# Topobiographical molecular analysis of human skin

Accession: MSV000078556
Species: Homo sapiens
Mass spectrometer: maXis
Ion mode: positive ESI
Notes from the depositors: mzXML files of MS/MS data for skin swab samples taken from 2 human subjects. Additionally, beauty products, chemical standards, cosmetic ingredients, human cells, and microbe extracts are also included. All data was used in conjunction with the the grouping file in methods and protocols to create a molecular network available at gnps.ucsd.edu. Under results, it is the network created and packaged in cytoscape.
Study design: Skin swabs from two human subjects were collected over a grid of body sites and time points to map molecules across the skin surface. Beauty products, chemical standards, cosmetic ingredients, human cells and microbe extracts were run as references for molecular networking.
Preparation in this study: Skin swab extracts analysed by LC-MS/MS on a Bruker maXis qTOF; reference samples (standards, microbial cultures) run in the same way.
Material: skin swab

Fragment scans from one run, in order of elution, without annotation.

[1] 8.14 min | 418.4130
111.1173,12% 133.0845,25%
151.0957,100% 152.0985,27%
153.1044,16% 153.1639,10%
167.1828,13% 181.2025,10%
401.3616,89% 402.3656,30%

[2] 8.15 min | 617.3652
142.9385,41% 195.0586,16%
239.0868,17% 265.0997,16%
497.3823,52% 498.3801,23%
514.3849,20% 537.3726,15%
538.4660,100% 539.4746,32%

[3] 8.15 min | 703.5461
133.0855,100% 144.0764,36%
177.1114,38% 311.2932,67%
365.1337,31% 603.4371,48%
617.3286,57% 699.5485,30%
700.5401,37% 701.4587,50%

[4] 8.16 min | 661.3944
195.0605,34% 221.1390,25%
237.0683,20% 239.0896,28%
253.2813,19% 331.1703,22%
541.4062,100% 542.4069,52%
616.4418,59% 659.4758,75%

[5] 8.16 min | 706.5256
133.0856,19% 166.0894,9%
177.1116,11% 365.1357,20%
366.1412,7% 515.3864,9%
703.5062,100% 704.0100,85%
704.5095,44% 705.0059,17%

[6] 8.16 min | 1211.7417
515.3942,5% 617.3317,100%
618.3351,35% 619.3353,8%
620.3362,4%

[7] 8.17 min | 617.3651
142.9408,41% 265.1003,26%
493.4084,26% 497.3817,98%
498.3819,23% 513.3788,30%
538.4691,100% 539.4670,33%
572.4227,29% 572.9233,18%

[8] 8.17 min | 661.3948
133.0838,18% 142.9374,35%
151.0360,25% 265.1000,18%
541.4092,100% 542.4082,40%
582.4871,16% 616.4409,21%
650.9619,18% 659.4720,77%

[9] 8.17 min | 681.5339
133.0873,92% 365.1337,52%
515.3964,42% 559.4177,75%
598.4882,30% 603.4432,100%
617.3214,31% 672.9772,32%
673.4695,50% 679.3374,28%

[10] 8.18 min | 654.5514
255.1644,10% 311.2938,100%
312.2980,34% 515.3909,24%
575.3924,18% 616.4404,10%
618.9130,12% 637.4879,24%
638.4843,12% 651.4405,22%

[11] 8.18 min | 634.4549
124.9892,6% 177.1098,6%
311.2925,8% 537.4366,24%
538.4430,9% 554.4629,100%
555.4658,37% 556.4573,11%
559.4180,16% 597.4064,7%

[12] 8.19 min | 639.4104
515.3928,14% 516.3937,6%
559.4181,100% 560.4222,41%
561.4263,8% 594.4314,9%
594.9329,5% 637.4726,4%

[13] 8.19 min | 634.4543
133.0838,6% 537.4359,28%
538.4418,10% 539.4338,4%
554.4628,100% 555.4650,32%
556.4675,10% 559.4191,23%
628.9700,4%

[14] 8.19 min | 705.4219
195.0619,12% 239.0842,21%
309.1313,16% 365.1346,20%
585.4329,100% 586.4328,16%
604.4514,17% 605.4453,19%
695.4920,11% 703.4973,16%

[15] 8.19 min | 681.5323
338.0998,11% 365.1364,14%
559.4175,49% 560.4240,11%
598.4856,32% 599.4925,22%
603.4446,100% 604.4456,25%
678.3320,23% 679.3329,18%

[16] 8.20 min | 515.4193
95.0854,58% 105.0307,72%
177.0911,100% 178.0945,38%
199.1253,39% 289.1638,38%
504.3885,39% 512.4096,56%
513.3689,45% 513.4090,47%

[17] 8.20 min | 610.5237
311.2940,100% 312.2989,32%
373.2628,9% 425.3427,9%
466.4275,8% 531.3652,14%
532.3660,9% 572.4117,14%
593.4584,40% 594.4611,19%

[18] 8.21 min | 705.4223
239.0853,14% 265.1003,14%
365.1318,12% 405.2914,11%
585.4340,100% 586.4372,40%
601.4214,14% 603.4401,11%
604.4473,11% 605.4516,19%

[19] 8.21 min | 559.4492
149.0213,38% 296.1873,38%
309.1573,48% 355.2840,100%
373.3550,45% 455.3351,98%
477.3974,41% 509.3606,41%
527.3900,40% 539.4404,41%

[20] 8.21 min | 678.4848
365.1314,4% 581.4618,10%
582.4911,11% 583.4982,8%
598.4891,100% 599.4927,25%
600.4938,12% 603.4446,29%

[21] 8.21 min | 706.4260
142.9382,8% 239.0853,13%
243.1169,7% 283.1122,9%
287.1441,7% 309.1295,8%
585.4324,100% 586.4352,27%
587.4406,9% 626.5153,6%

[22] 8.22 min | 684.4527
227.1286,9% 559.4175,27%
560.4203,9% 603.4448,100%
604.4472,33% 605.4496,11%

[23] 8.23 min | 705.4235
239.0868,9% 265.1021,7%
309.1281,6% 541.4081,6%
585.4335,100% 586.4392,46%
587.4385,10% 601.4354,6%
604.4466,12% 605.4531,15%

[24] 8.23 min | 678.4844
581.4587,19% 582.4802,11%
598.4891,100% 599.4921,39%
600.4939,10% 603.4431,46%

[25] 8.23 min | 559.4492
158.9677,27% 277.2071,27%
395.2235,28% 500.3454,45%
508.8550,100% 509.3549,33%
509.8645,42% 512.3451,35%
539.4355,28% 540.4550,31%

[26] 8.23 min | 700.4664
585.4319,15% 603.4452,100%
604.4482,39% 605.4515,7%
619.4169,8%

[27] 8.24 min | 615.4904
117.0900,27% 133.0854,100%
155.0972,26% 177.1096,37%
221.1379,39% 421.2308,26%
537.4299,48% 538.4346,35%
606.9448,60% 607.4443,67%

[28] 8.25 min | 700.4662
585.4361,18% 603.4442,100%
604.4481,32% 605.4497,7%
619.4159,11% 620.4235,4%

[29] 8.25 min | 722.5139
227.1261,4% 227.2028,7%
625.4902,16% 626.5135,20%
627.5278,8% 642.5151,100%
643.5190,39% 644.5234,6%
645.5145,4% 647.4716,21%

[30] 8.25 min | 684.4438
227.1286,6% 415.2331,12%
483.3660,5% 559.4178,5%
560.4194,4% 603.4443,100%
604.4459,35% 605.4507,16%
653.4600,5%

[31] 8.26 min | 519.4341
115.1106,20% 173.1543,38%
231.1949,13% 233.1759,12%
269.7188,11% 510.8932,100%
511.3955,66% 511.8981,21%
513.3685,24% 513.8717,24%

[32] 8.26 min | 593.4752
111.0722,18% 133.0860,35%
177.1116,40% 215.1284,22%
515.3953,19% 553.3848,28%
584.9288,100% 585.4316,64%
585.9346,33% 587.4053,35%

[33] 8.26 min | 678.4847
581.4609,20% 582.4653,6%
598.4877,100% 599.4912,28%
600.4947,8% 603.4424,34%

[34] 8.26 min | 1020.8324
115.1118,63% 173.1503,77%
175.1351,39% 231.1953,100%
233.1719,44% 289.2368,33%
927.5910,83% 1003.7473,40%
1004.7650,29% 1017.6857,29%

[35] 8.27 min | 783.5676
227.1277,5% 686.5416,99%
686.7727,4% 687.5456,41%
688.5464,12% 691.4992,100%
692.4999,8% 707.4708,5%
719.5038,5% 780.4387,4%

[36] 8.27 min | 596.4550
133.0874,17% 550.4047,12%
551.4072,14% 584.9291,25%
585.4321,45% 587.4083,10%
593.4414,100% 593.9453,82%
594.4424,63% 594.9487,14%

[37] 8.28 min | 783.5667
133.0865,7% 669.5045,5%
686.5397,90% 687.5444,51%
688.5420,10% 691.4972,100%
692.5024,8% 707.4749,5%

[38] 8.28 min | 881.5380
629.4599,21% 749.4086,35%
761.5375,100% 762.5451,38%
779.5494,37% 780.5520,73%
781.5528,73% 782.5666,24%
793.4344,39% 794.4365,25%

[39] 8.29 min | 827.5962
730.5676,100% 731.5721,38%
732.5692,16% 735.5214,78%
736.5262,6%

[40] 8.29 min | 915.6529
677.9748,6% 749.4119,8%
818.6196,100% 819.6239,48%
820.6194,20% 821.6345,8%
823.5751,68% 824.5824,28%
899.5665,7% 903.5291,6%

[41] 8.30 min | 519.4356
115.1115,23% 117.0894,12%
173.1537,53% 231.1952,14%
269.7197,20% 510.8933,100%
511.3946,54% 511.8951,20%
513.3701,35% 513.8700,24%

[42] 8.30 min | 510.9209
115.1109,41% 173.1536,100%
231.1958,59% 251.1809,28%
269.7214,34% 462.3531,52%
463.3641,39% 464.8324,46%
465.3300,35% 508.3720,30%

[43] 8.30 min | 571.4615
133.0862,63% 385.4721,25%
530.0141,26% 562.9193,40%
563.4178,100% 563.9197,31%
564.4102,24% 564.9247,23%
565.4007,38% 569.4245,27%

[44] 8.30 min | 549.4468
133.0862,27% 177.1115,14%
227.1268,8% 245.1388,18%
341.3059,8% 540.9025,100%
541.4040,61% 541.9032,32%
543.3802,33% 543.8844,18%

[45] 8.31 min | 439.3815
105.0687,55% 107.0848,63%
109.1004,73% 111.1099,40%
119.0852,100% 121.1035,60%
164.1148,40% 181.1571,44%
189.1645,61% 394.3166,53%

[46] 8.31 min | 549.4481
133.0866,17% 227.1281,19%
341.3007,10% 415.2587,11%
511.3944,22% 540.9028,100%
541.4061,56% 541.9020,39%
543.3782,29% 543.8783,20%

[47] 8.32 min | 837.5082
717.5118,100% 718.5168,43%
719.5143,15% 720.5186,12%
735.5264,33% 736.5248,54%
737.5307,45% 738.5480,11%
749.4026,11% 835.6078,7%

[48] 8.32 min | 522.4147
173.1526,31% 214.1545,25%
510.8959,48% 511.3930,100%
511.8944,25% 513.3699,70%
513.8689,32% 514.3743,38%
519.4054,41% 519.9047,39%

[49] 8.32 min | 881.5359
749.4046,16% 761.5397,69%
762.5444,32% 763.5441,18%
779.5510,38% 780.5509,100%
781.5495,28% 782.5611,14%
793.4382,20% 794.4470,15%

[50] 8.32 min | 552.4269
133.0880,22% 276.1555,17%
540.9017,53% 541.4053,38%
541.9109,20% 542.4120,17%
543.8865,18% 549.4174,85%
549.9180,100% 550.4188,46%

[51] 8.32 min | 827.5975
133.0855,6% 319.7370,4%
381.2252,4% 730.5671,84%
731.5712,35% 732.5754,10%
735.5242,100% 736.5280,11%
744.5856,6% 751.4969,5%

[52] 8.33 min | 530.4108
177.1121,19% 518.8884,85%
519.3887,51% 519.8962,28%
521.3660,28% 521.8667,23%
527.4022,100% 527.9044,91%
528.4045,20% 528.9086,18%

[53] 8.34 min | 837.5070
331.1745,15% 493.3580,19%
717.5118,100% 718.5162,53%
719.5182,36% 735.5310,25%
736.5257,91% 737.5329,31%
749.3980,20% 835.6102,25%

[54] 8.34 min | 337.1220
301.1797,100% 335.1289,75%
335.1772,75%

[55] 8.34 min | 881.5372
205.0034,13% 265.1174,12%
761.5399,100% 762.5404,79%
779.5424,49% 780.5470,53%
781.5615,39% 782.5529,13%
793.4307,24% 794.4333,18%

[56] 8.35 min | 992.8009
161.1155,72% 175.9132,76%
177.0962,76% 235.0912,76%
235.1278,72% 315.2449,72%
327.1992,83% 617.3557,79%
976.7145,100% 976.7745,97%

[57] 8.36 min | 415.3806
121.0618,89% 123.0783,85%
131.0829,78% 135.1128,89%
266.9559,81% 317.2673,85%
339.1892,100% 369.2212,96%
372.3221,81% 398.3654,89%

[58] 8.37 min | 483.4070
141.1113,15% 351.2037,16%
464.4064,13% 466.3544,15%
474.8625,100% 475.3631,40%
475.8704,21% 477.3408,93%
477.8426,46% 478.3456,14%

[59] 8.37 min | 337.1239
134.1003,96% 276.2909,77%
321.3352,73% 335.1297,73%
335.1845,100%

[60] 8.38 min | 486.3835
351.2010,37% 351.7013,34%
474.8624,71% 475.3607,58%
475.8579,50% 477.3380,99%
477.8392,100% 478.8438,35%
483.3778,30% 483.8769,42%

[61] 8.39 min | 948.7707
113.1330,51% 133.0858,54%
151.0377,29% 299.7429,32%
309.1900,30% 746.9967,29%
931.6896,100% 932.7053,35%
933.7063,36% 946.6970,43%

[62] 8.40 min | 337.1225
91.0541,59% 95.0855,65%
100.0735,59% 111.1205,94%
137.1287,68% 212.2067,100%
213.2054,76% 253.1139,62%
321.3183,79% 322.3269,68%

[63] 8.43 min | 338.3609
97.0657,26% 97.1029,26%
123.1180,26% 128.1053,40%
149.1322,41% 209.1921,33%
226.2206,41% 303.3072,66%
321.3173,100% 322.3211,36%

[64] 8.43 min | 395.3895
117.0678,35% 133.1023,32%
145.0997,53% 147.1142,34%
149.0222,31% 150.0240,34%
159.1182,31% 213.1625,24%
255.2065,30% 393.2995,100%

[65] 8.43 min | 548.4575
115.1109,32% 173.1526,59%
231.1980,27% 233.1744,32%
243.1747,26% 539.9119,100%
540.4141,95% 540.9108,49%
541.4077,27% 542.3903,39%

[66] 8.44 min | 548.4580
115.1091,23% 173.1539,38%
231.1918,18% 269.7209,22%
301.2193,13% 539.9141,98%
540.4133,100% 540.9167,40%
542.3916,50% 542.8939,25%

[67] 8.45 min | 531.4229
112.0861,18% 117.0904,16%
141.1131,100% 174.1431,8%
177.1072,8% 289.2077,7%
307.9617,10% 497.3864,8%
520.0057,7% 529.4145,8%

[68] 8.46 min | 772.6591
133.0873,20% 237.1474,22%
347.1890,17% 353.2258,19%
415.2832,17% 503.3109,17%
589.3944,18% 755.5289,17%
755.5887,100% 756.5908,30%

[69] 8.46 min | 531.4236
115.1117,17% 117.0886,32%
141.1145,100% 142.1177,18%
173.1538,34% 231.1949,15%
233.1746,14% 291.2175,15%
407.2928,12% 529.3891,20%

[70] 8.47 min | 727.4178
185.1364,6% 284.2590,8%
302.2089,7% 335.1305,9%
337.1049,100% 338.1083,18%
395.3674,7% 413.2623,10%
455.9840,9% 711.5748,7%

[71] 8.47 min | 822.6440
243.1552,49% 323.1661,53%
365.1365,100% 399.2868,51%
410.2423,62% 429.2406,66%
431.2402,70% 435.3300,49%
818.6622,91% 820.5668,57%

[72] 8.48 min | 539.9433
115.1121,22% 173.1536,100%
174.1571,19% 214.1525,33%
231.1953,33% 243.1770,20%
269.7192,46% 272.1948,31%
289.2367,27% 327.7594,20%

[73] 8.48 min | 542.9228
115.1118,24% 173.1544,100%
214.1543,32% 231.1948,42%
261.2044,25% 269.7184,36%
299.2405,24% 539.9136,74%
540.4160,95% 540.9155,24%

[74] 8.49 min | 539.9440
115.1127,42% 117.0894,39%
173.1537,100% 175.1308,28%
233.1751,30% 241.2002,29%
243.1753,41% 269.7189,67%
289.2364,28% 327.7616,39%

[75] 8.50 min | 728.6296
133.0843,31% 221.1387,18%
337.1033,21% 341.3401,39%
385.3675,11% 429.3907,13%
711.5616,100% 712.5604,60%
713.5685,20% 725.5158,13%

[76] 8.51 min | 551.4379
115.1116,23% 173.1538,59%
539.9134,55% 540.4157,68%
540.9176,34% 542.3918,54%
542.8951,31% 548.4267,84%
548.9276,100% 549.4294,49%

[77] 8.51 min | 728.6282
157.1232,15% 177.1125,24%
227.1296,26% 337.1087,38%
341.3427,31% 563.3828,21%
624.5179,18% 709.4654,15%
711.5609,100% 712.5695,41%

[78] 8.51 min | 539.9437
115.1117,58% 117.0917,44%
173.1539,100% 231.1956,36%
243.1733,27% 269.7192,50%
289.2365,25% 298.7373,25%
328.2667,22% 356.7852,24%

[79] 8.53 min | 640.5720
113.1330,16% 133.0883,30%
214.1616,16% 234.1810,24%
309.1911,24% 371.2263,20%
623.5061,100% 624.5148,42%
625.5181,27% 637.4323,20%

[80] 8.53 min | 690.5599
141.1138,64% 214.1296,75%
270.2211,69% 365.1872,67%
398.2549,75% 686.5740,97%
687.4654,75% 687.5268,78%
687.6002,69% 688.5747,100%

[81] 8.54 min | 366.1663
122.0352,58% 134.0889,69%
233.0567,56% 243.0975,100%
244.1031,47% 339.1714,53%

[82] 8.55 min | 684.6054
133.0842,54% 367.2226,26%
383.2044,30% 401.2160,66%
415.2554,35% 497.3851,45%
667.5354,100% 668.4877,30%
668.5331,75% 682.5516,35%

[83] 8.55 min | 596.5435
177.1100,11% 239.1470,9%
327.2015,15% 341.3371,15%
383.2972,9% 399.9348,9%
579.4821,100% 580.4868,32%
581.4660,9% 593.4174,10%

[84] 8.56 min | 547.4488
115.1102,28% 173.1519,26%
269.7178,20% 289.2300,15%
301.2191,14% 303.1819,15%
539.9146,100% 540.4142,60%
540.9118,19% 542.3890,17%

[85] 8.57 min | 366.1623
151.0963,59% 228.0064,62%
243.0968,100% 244.0939,41%
313.2926,62% 315.1499,62%

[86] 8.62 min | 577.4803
115.1125,40% 117.0910,21%
173.1544,36% 233.1739,20%
269.7199,24% 568.9323,91%
569.4336,100% 569.9379,27%
571.4089,26% 571.9127,25%

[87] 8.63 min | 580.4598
115.1103,22% 173.1526,24%
175.1335,18% 568.9315,45%
569.4374,41% 569.9335,30%
571.9158,27% 577.4470,62%
577.9508,100% 578.4519,37%

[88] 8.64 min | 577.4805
115.1125,15% 173.1543,36%
231.1959,32% 269.7202,16%
298.7392,15% 568.9323,100%
569.4365,89% 569.9401,34%
571.4104,22% 571.9117,15%

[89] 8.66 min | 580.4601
173.1541,20% 568.9357,42%
569.4363,37% 569.9367,21%
571.4146,26% 571.9114,14%
577.4478,69% 577.9489,100%
578.4501,41% 578.9515,16%

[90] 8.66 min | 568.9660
115.1118,71% 173.1539,100%
231.1953,49% 233.1760,47%
241.1998,27% 243.1736,21%
269.7210,47% 298.7403,26%
299.2421,33% 327.7616,45%

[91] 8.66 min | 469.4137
130.9852,51% 151.0963,100%
151.1476,63% 166.1331,67%
206.1037,51% 227.1635,51%
257.2488,58% 449.4124,60%
466.3656,93% 467.3270,67%

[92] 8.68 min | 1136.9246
115.1091,48% 173.1554,100%
174.1588,57% 218.1718,55%
231.1954,55% 355.3004,48%
443.2737,57% 677.9485,62%
685.3973,55% 1126.8127,50%

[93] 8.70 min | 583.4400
115.1114,13% 173.1515,13%
243.1722,12% 571.4105,10%
571.9161,17% 572.4151,11%
579.9255,58% 580.4266,100%
580.9286,60% 581.4287,24%

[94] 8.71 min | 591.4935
193.1418,23% 227.2017,100%
244.1544,23% 294.9396,29%
571.9083,31% 583.4571,50%
588.3809,29% 588.4178,54%
588.9233,63% 589.4169,55%

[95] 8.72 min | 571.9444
115.1112,35% 173.1528,100%
174.1553,25% 214.1534,25%
231.1949,35% 289.2375,24%
327.7646,24% 568.9328,43%
569.4349,82% 569.9332,30%

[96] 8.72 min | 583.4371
173.1526,15% 214.1537,11%
231.1958,10% 571.4115,13%
571.9108,16% 572.4135,12%
579.9258,59% 580.4283,100%
580.9288,68% 581.4258,29%

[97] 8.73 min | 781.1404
115.0804,30% 115.1130,43%
117.0902,34% 173.1550,94%
174.1537,43% 175.1330,30%
233.1749,24% 250.9140,26%
365.1331,100% 366.1398,29%

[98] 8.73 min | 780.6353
117.0911,12% 173.1537,29%
214.1645,12% 233.1711,14%
255.2311,16% 291.2198,17%
337.1103,12% 365.1359,100%
778.6554,16% 778.9924,19%

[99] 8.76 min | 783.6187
115.1099,17% 173.1526,21%
227.1981,14% 233.1748,16%
365.1375,63% 366.1432,17%
780.5936,87% 781.0956,100%
781.5951,61% 782.0947,28%

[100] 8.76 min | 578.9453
173.1549,37% 233.1745,23%
327.7613,23% 568.9332,100%
569.4358,88% 569.9358,34%
571.4168,28% 571.9156,33%
576.4446,35% 576.9427,23%

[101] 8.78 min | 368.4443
114.1247,19% 243.1016,15%
281.9240,21% 365.1386,12%
366.1381,100%

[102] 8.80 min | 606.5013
173.1533,70% 175.1388,51%
348.2850,44% 522.2247,29%
597.9532,100% 598.4562,57%
598.9587,31% 599.4622,34%
600.4371,28% 603.4273,33%

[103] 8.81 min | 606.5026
115.1112,35% 117.0902,24%
173.1530,40% 269.7228,35%
270.2189,22% 597.9551,84%
598.4538,100% 598.9605,26%
600.4364,31% 600.9330,29%

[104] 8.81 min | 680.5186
327.0760,39% 337.1031,22%
365.1328,32% 383.1415,90%
384.1418,34% 439.2022,65%
495.2678,37% 607.3886,21%
663.4531,83% 664.4573,100%

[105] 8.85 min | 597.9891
173.1538,100% 231.1947,65%
233.1730,50% 241.2002,49%
243.1715,36% 269.7203,52%
289.2357,33% 298.7382,52%
327.7594,48% 347.2749,57%

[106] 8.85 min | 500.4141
173.9516,10% 175.0143,100%
181.8991,10% 193.0249,14%
195.0947,10% 277.9291,10%
315.1736,24% 316.1755,14%
385.3517,12% 455.3239,16%

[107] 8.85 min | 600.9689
115.1118,34% 173.1535,62%
231.1930,37% 233.1741,23%
243.1729,30% 269.7175,23%
301.2160,22% 597.9529,82%
598.4557,100% 598.9595,40%

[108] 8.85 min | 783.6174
115.1111,7% 173.1521,22%
231.1914,11% 233.1736,10%
365.1360,47% 366.1425,19%
780.5954,78% 781.0959,100%
781.5958,45% 782.0986,20%

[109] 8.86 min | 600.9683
115.1121,58% 173.1528,83%
231.1945,58% 233.1745,34%
243.1749,26% 269.7174,39%
301.7182,27% 597.9540,68%
598.4550,100% 598.9606,62%

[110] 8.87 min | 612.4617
173.1530,11% 214.1553,7%
243.1745,9% 600.4314,7%
600.9341,14% 608.9467,74%
609.4476,100% 609.9490,89%
610.4519,32% 610.9538,8%

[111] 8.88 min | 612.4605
115.1122,7% 272.1979,7%
600.4302,6% 600.9328,14%
601.4299,7% 608.9456,69%
609.4474,100% 609.9501,66%
610.4484,25% 610.9528,6%

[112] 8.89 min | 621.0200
173.1528,23% 597.9720,24%
612.4556,35% 617.4360,26%
617.4716,33% 617.9389,38%
618.4346,70% 618.4871,42%
618.8972,35% 619.4129,100%

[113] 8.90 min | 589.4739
115.0750,21% 115.1108,44%
117.0921,20% 173.1518,100%
175.1313,76% 231.1960,54%
233.1765,37% 289.2323,22%
291.2212,33% 586.4337,19%

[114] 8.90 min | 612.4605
173.1531,12% 301.2162,8%
600.4321,11% 600.9346,14%
601.4363,7% 608.9456,87%
609.4481,100% 609.9497,69%
610.4470,22% 610.9522,7%

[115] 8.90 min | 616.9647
173.1540,41% 365.1387,62%
608.9145,57% 609.1242,43%
613.4460,100% 613.4821,67%
614.4217,48% 614.4671,77%
614.9130,52% 615.4641,75%

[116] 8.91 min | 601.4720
115.1109,53% 173.1548,91%
231.1959,67% 233.1743,41%
269.7209,52% 272.1975,34%
301.2202,47% 597.9537,100%
598.4588,57% 598.9584,35%

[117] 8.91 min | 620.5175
115.1119,45% 289.2383,41%
365.1337,29% 612.9751,33%
616.9412,42% 617.4363,41%
617.8627,31% 617.9348,100%
618.2927,35% 618.4249,68%

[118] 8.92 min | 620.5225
173.1534,16% 340.9347,15%
608.4252,15% 608.9250,17%
612.4678,19% 616.9352,42%
617.2982,15% 617.4357,100%
617.9333,50% 618.4232,32%
